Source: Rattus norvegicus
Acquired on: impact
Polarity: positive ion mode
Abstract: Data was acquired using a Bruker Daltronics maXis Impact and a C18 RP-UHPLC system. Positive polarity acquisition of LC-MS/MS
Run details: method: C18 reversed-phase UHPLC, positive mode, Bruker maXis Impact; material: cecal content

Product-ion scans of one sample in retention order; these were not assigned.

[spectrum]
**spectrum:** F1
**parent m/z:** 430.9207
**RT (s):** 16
M/Z	RA
90.9778	736
96.9235	23
98.9191	22
104.9946	22
158.9670	999
159.9701	23
160.0376	37
162.0514	41
169.9887	169
170.9898	26
191.0825	19
214.0106	117
216.9257	22
219.0860	24
226.9563	557
229.9845	79
267.0506	70
365.1096	86

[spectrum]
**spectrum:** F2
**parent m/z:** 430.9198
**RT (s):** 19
M/Z	RA
90.9777	999
91.9806	23
104.9929	34
156.9958	30
158.9671	973
159.9698	34
160.0387	96
162.0546	101
169.9899	104
178.9829	32
199.9945	25
214.0106	111
219.0896	23
226.9553	566
229.9837	145
267.0512	34
297.9705	28
365.1097	97

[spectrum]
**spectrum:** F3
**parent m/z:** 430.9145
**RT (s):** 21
M/Z	RA
90.9765	915
104.9924	56
135.0038	138
158.9651	999
162.0501	106
164.0290	75
169.9850	316
176.0377	55
191.0791	69
214.0055	286
219.0851	82
226.0439	99
226.9530	506
229.9817	138
240.9693	76
267.0440	162
361.0039	65
365.1050	365

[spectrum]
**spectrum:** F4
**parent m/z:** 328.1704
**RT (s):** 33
M/Z	RA
83.0600	49
84.0814	89
95.0618	39
110.0710	999
111.0748	67
129.1011	131
136.0627	188
136.0835	159
137.0457	46
156.0772	592
157.0800	62
166.0619	65
176.1190	97
181.1103	72
192.0761	89
209.1025	38
301.1314	44
319.1415	55

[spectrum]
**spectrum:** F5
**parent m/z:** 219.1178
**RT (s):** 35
M/Z	RA
74.0604	46
82.0539	40
83.0596	135
84.0814	115
91.0537	51
93.0446	107
95.0593	68
104.0538	34
107.0482	45
110.0712	999
111.0738	52
119.0496	63
121.0642	33
129.1001	46
136.0758	155
148.9904	30
156.0784	134
175.1195	34

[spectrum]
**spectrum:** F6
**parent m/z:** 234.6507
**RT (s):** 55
M/Z	RA
84.9592	155
86.0972	73
93.0453	55
110.0713	999
129.1030	91
141.1037	58
156.0786	208
161.0116	93
176.9800	52
179.0223	91
181.1089	88
189.0072	82

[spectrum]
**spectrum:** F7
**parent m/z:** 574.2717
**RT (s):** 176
M/Z	RA
121.0651	107
126.0546	151
138.0549	134
139.0785	134
140.0710	156
144.0655	97
165.0914	93
181.0979	216
183.1023	155
186.0752	82
197.1201	70
199.1077	999
200.1111	136
204.0870	135
217.0832	68
217.1206	454
259.0922	200
345.1330	84

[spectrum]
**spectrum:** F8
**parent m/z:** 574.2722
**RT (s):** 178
M/Z	RA
95.0498	99
121.0648	130
122.0613	128
126.0549	106
138.0559	105
139.0792	141
140.0692	110
144.0655	77
165.0916	159
181.0972	392
183.1017	186
186.0762	80
199.1083	999
200.0542	83
200.1119	166
217.1171	475
259.0941	224
345.1319	77

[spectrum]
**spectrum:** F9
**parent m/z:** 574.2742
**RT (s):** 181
M/Z	RA
121.0645	106
122.0617	74
126.0553	193
138.0553	121
139.0785	169
140.0725	126
144.0657	90
165.0929	145
181.0979	297
183.1031	164
186.0750	84
199.1086	999
200.0569	99
200.1113	81
204.0872	103
217.1182	415
259.0931	181
345.1320	69

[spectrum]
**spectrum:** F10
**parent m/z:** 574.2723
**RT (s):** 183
M/Z	RA
121.0652	123
122.0610	81
126.0543	183
127.0770	94
138.0560	76
139.0762	186
140.0712	134
144.0658	73
165.0911	97
181.0973	253
183.1017	235
186.0756	134
199.1085	999
200.1130	86
204.0860	164
217.1189	426
218.1233	86
259.0934	176

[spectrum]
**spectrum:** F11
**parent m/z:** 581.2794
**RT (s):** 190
M/Z	RA
92.0686	56
121.0637	78
126.0566	153
129.1023	76
138.0548	109
139.0761	130
144.0657	70
152.0674	61
165.0907	99
183.1025	186
186.0772	159
195.1135	149
204.0860	68
213.1261	179
231.1339	999
232.1393	147
259.0915	83
489.2181	106

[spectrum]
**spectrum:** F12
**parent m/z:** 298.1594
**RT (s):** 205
M/Z	RA
74.0597	42
84.0443	81
84.0807	425
86.0954	45
103.0538	101
110.0713	73
120.0808	999
121.0845	69
129.1024	339
136.0623	234
146.0603	70
155.1184	108
166.0866	75
167.0833	50
167.1189	48
182.1294	45
183.1141	83
187.1078	43

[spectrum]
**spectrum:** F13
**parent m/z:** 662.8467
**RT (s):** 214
M/Z	RA
110.0708	77
129.1021	55
147.1129	85
152.0821	57
166.0612	75
167.0928	65
197.1033	230
208.0715	151
225.0985	999
226.1027	122
242.1138	56
246.1816	78
338.1816	234
441.2107	79
453.2084	186
552.2776	97
639.3109	83
662.8470	428

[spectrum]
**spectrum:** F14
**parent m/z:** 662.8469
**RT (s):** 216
M/Z	RA
110.0713	98
129.1027	98
147.1132	100
166.0599	79
167.0923	56
195.0867	54
197.1031	179
208.0723	162
225.0983	999
226.1014	105
242.1135	55
246.1814	70
338.1824	264
441.2110	67
453.2100	170
552.2776	105
639.3078	74
662.8470	452

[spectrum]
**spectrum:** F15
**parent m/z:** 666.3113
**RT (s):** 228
M/Z	RA
157.0607	197
159.0773	177
175.0708	245
185.1281	159
228.0984	612
246.1085	313
263.1425	216
297.1198	212
315.1302	641
333.1395	269
358.1712	189
368.1564	585
376.1835	165
386.1676	999
387.1690	195
404.1778	762
499.2513	195
517.2619	426

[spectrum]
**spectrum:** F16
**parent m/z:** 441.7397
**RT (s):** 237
M/Z	RA
84.0802	38
86.0964	61
103.0536	39
120.0806	999
121.0835	86
129.1020	133
130.0867	45
136.0757	36
147.1131	65
171.1129	63
181.0978	52
191.1184	179
199.1076	43
219.1132	125
230.1502	43
248.1604	119
282.1445	44
349.2075	63

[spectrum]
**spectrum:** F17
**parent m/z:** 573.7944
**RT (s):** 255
M/Z	RA
115.0867	56
120.0803	999
121.0837	84
129.1022	290
136.0754	172
143.0809	99
166.0864	82
171.1135	65
182.0818	62
200.1390	68
230.1506	128
282.1447	55
329.1499	71
331.1982	58
428.2492	71
429.2241	161
429.7263	98
529.2963	62

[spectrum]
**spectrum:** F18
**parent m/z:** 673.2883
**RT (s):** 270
M/Z	RA
86.0958	93
110.0730	51
120.0806	88
129.1022	77
136.0747	50
159.0896	51
187.1068	50
201.1232	71
215.1376	51
229.1553	83
343.1655	337
344.1718	829
345.1752	224
469.2555	200
470.2556	72
548.2028	227
549.2062	118
673.2880	999

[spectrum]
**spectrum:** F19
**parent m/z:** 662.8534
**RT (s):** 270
M/Z	RA
86.0957	91
120.0805	48
129.1020	78
136.0757	143
171.1488	57
185.1646	165
199.1435	87
213.1605	179
263.1385	49
267.1017	164
295.0962	999
296.0993	152
302.1497	462
303.1518	53
312.2280	52
313.1064	125
425.7151	51
465.2130	94

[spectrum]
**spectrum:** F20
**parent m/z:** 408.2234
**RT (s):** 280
M/Z	RA
84.0804	20
86.0959	35
120.0814	58
129.1023	21
136.0869	347
145.0978	24
147.1163	22
156.0797	20
157.1009	18
164.0820	27
182.0923	999
183.0953	53
185.1325	26
213.1613	54
338.1471	24
353.2468	34
371.2554	25
408.2230	262

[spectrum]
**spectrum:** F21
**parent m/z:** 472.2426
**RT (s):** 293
M/Z	RA
86.0957	21
107.0847	21
124.0747	46
133.1007	21
145.1001	19
161.1273	18
168.0654	112
173.1316	24
180.1016	999
181.1041	136
185.1326	19
199.1485	18
227.1777	20
229.1562	23
303.1697	182
304.1713	29
347.1586	289
348.1620	52

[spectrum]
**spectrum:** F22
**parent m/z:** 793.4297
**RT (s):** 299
M/Z	RA
86.0957	144
136.0752	177
171.1483	74
199.1429	85
199.1797	482
213.1598	82
227.1753	999
228.1782	121
263.1371	70
312.2276	89
326.2432	677
327.2473	117
425.3118	234
489.3065	101
499.2480	123
499.7485	82
580.7784	90
588.3694	78

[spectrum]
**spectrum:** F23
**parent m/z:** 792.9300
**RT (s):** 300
M/Z	RA
86.0957	149
129.1015	75
136.0748	147
159.0908	70
171.1499	85
199.1436	103
199.1794	491
213.1587	75
227.1748	999
228.1774	166
263.1381	66
326.2437	569
327.2466	125
376.2199	74
425.3106	224
499.2464	110
588.3763	75
714.3563	81

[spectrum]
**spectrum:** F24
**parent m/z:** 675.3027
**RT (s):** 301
M/Z	RA
86.0950	28
120.0793	17
129.1012	54
159.0904	16
173.0927	12
180.1017	672
181.1052	72
229.1553	14
305.1840	59
324.1105	12
327.1660	18
345.1803	21
383.1255	999
384.1296	177
385.1243	60
470.2628	145
471.2643	65
472.2687	13

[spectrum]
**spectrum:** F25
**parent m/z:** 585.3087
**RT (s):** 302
M/Z	RA
86.0969	94
120.0807	90
157.0602	999
158.0638	113
168.1009	91
180.1017	182
227.1388	197
249.0390	105
319.1161	178
369.0718	124
387.0852	100
414.1560	104
427.0846	150
439.0859	107
439.1493	328
457.1573	296
509.2244	135
527.2386	291

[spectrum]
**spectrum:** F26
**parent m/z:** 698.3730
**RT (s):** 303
M/Z	RA
157.0605	999
158.0633	67
194.0451	73
227.1387	382
319.1174	66
342.1502	74
369.0710	98
377.1884	190
377.6907	75
414.1545	64
439.1487	343
440.1523	69
457.1591	316
458.1611	75
509.2265	260
510.2302	73
527.2370	451
528.2398	118

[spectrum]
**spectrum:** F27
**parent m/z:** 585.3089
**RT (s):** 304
M/Z	RA
120.0806	152
129.1025	97
157.0604	999
158.0644	87
168.1023	106
180.1022	102
194.0445	181
227.1385	286
249.0365	136
319.1144	154
369.0736	146
427.0854	115
439.0822	92
439.1511	241
457.1603	285
458.1662	86
509.2253	158
527.2383	265

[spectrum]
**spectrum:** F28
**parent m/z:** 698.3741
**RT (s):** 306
M/Z	RA
157.0607	999
158.0635	68
194.0450	74
227.1388	372
319.1169	71
342.1507	79
368.1833	57
369.0710	100
377.1888	197
377.6903	79
439.1497	344
440.1529	73
457.1595	322
458.1639	66
509.2276	235
510.2302	66
527.2377	449
528.2405	127

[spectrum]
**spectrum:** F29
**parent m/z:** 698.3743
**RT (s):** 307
M/Z	RA
157.0606	999
158.0633	75
194.0450	97
227.1390	343
319.1175	82
342.1503	70
369.0708	97
377.1890	185
377.6898	76
414.1535	61
439.1491	351
440.1527	77
457.1590	309
458.1621	70
509.2272	229
510.2303	64
527.2375	407
528.2408	102

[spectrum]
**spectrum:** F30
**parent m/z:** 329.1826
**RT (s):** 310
M/Z	RA
105.0710	74
119.0855	69
121.1008	72
131.0835	62
133.1014	75
147.1170	72
148.0734	119
157.0606	65
159.1175	96
192.0455	63
235.0503	130
237.0455	263
249.0398	103
253.1961	86
260.0612	84
327.1659	72
327.2304	95
329.1832	999
